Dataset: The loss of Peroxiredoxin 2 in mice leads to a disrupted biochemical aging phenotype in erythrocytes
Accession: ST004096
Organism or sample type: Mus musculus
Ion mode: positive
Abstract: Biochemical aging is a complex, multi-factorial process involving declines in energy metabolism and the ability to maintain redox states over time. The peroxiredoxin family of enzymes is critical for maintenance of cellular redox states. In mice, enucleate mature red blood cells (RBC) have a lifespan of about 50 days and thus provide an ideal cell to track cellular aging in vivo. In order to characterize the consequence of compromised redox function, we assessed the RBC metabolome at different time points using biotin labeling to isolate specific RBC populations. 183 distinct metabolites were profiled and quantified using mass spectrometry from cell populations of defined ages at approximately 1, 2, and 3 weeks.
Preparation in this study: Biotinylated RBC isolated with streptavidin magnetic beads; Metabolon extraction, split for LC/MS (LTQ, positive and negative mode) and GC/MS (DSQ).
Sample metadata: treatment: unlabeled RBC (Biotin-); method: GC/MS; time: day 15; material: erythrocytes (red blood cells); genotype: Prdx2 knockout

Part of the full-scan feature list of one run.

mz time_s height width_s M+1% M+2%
341.0 786 1.3e5 9 - -
132.7 786 7.8e4 2 - -
301.2 786 7.4e4 1 33 15
206.2 787 1.4e5 1 - -
96.1 787 1.0e5 2 - -
167.1 787 8.1e4 2 18 -
147.9 787 9.6e4 1 - -
71.2 787 9.6e4 1 - -
70.1 787 8.8e4 1 - -
205.2 788 6.7e4 2 - -
148.2 788 9.4e4 1 - -
117.2 788 7.9e4 1 - -
72.1 789 1.5e5 1 - -
221.1 789 7.4e4 3 - -
283.3 789 7.4e4 1 - -
280.5 790 7.1e4 2 - -
67.0 790 9.7e4 3 - -
119.0 790 6.4e4 1 - -
146.7 790 1.5e5 2 - -
91.1 790 1.1e5 1 - -
55.3 790 7.4e4 1 - -
105.1 790 6.6e4 1 - -
79.1 790 6.4e4 3 - -
66.0 790 6.3e4 1 - -
59.2 791 7.1e4 3 - -
87.2 791 6.3e4 1 - -
131.3 791 6.8e4 3 - -
117.0 792 8.6e4 3 - -
96.4 792 6.4e4 2 - -
78.1 792 8.8e4 1 - -
253.2 792 7.3e4 2 28 -
55.1 792 1.2e5 3 - -
149.2 793 7.7e4 5 - -
192.6 793 7.1e4 3 - -
267.1 793 9.4e4 4 - -
95.2 793 8.9e4 4 - -
192.1 793 8.1e4 1 - -
59.1 794 6.7e4 2 - -
135.1 794 7.1e4 2 - -
315.2 794 1.0e5 2 - -
96.0 795 7.8e4 2 - -
266.8 795 7.5e4 2 - -
149.1 796 6.9e4 3 - -
72.6 796 3.0e5 2 - -
355.2 796 9.2e4 1 - -
221.2 796 1.2e5 2 - -
326.2 797 6.8e4 2 - -
298.9 798 1.1e5 1 - -
71.2 798 6.5e4 1 - -
205.1 798 9.9e4 2 - -
205.7 800 7.9e4 3 - -
341.9 800 6.8e4 4 - -
253.1 800 6.7e4 2 - -
72.3 800 1.3e5 3 - -
283.2 800 1.0e5 4 25 20
206.3 801 1.2e5 4 - -
95.4 801 7.5e4 2 - -
193.1 801 1.0e5 1 - -
271.3 802 6.6e4 1 - -
74.1 802 1.4e5 2 - -
156.1 802 1.3e5 1 - -
273.3 802 1.2e5 1 - -
148.1 802 1.0e5 2 - -
186.2 802 8.9e4 1 - -
548.4 802 8.8e4 1 - -
128.1 802 8.3e4 2 - -
274.3 802 7.8e4 2 - -
72.5 803 2.4e5 3 - -
346.1 803 1.3e5 1 37 -
132.2 803 1.1e5 1 - -
55.1 803 1.0e5 2 - -
146.3 803 9.0e4 2 - -
342.0 803 7.9e4 2 - -
131.2 803 7.2e4 2 - -
54.4 803 6.9e4 1 - -
77.1 803 9.5e4 2 - -
267.1 803 7.3e4 4 - -
129.1 803 8.0e4 3 - -
133.1 804 1.4e5 8 - -
251.0 804 7.1e4 1 - -
95.9 804 1.3e5 1 - -
282.6 804 6.8e4 1 - -
341.1 805 1.5e5 8 - -
311.4 805 9.6e4 1 - -
93.0 805 8.9e4 4 - -
72.1 805 8.2e4 4 - -
326.9 806 7.7e4 2 - -
119.0 806 6.7e4 3 - -
193.2 806 1.0e5 2 - -
325.1 806 8.2e4 1 - -
96.3 807 9.2e4 2 - -
221.2 807 8.5e4 3 - -
205.0 807 7.3e4 4 - -
156.1 808 6.3e4 2 - -
283.1 808 1.1e5 1 - -
149.1 808 9.4e4 3 - -
205.7 809 1.1e5 1 - -
94.3 809 8.6e4 2 - -
324.9 809 6.6e4 1 - -
313.3 809 6.8e4 2 - -
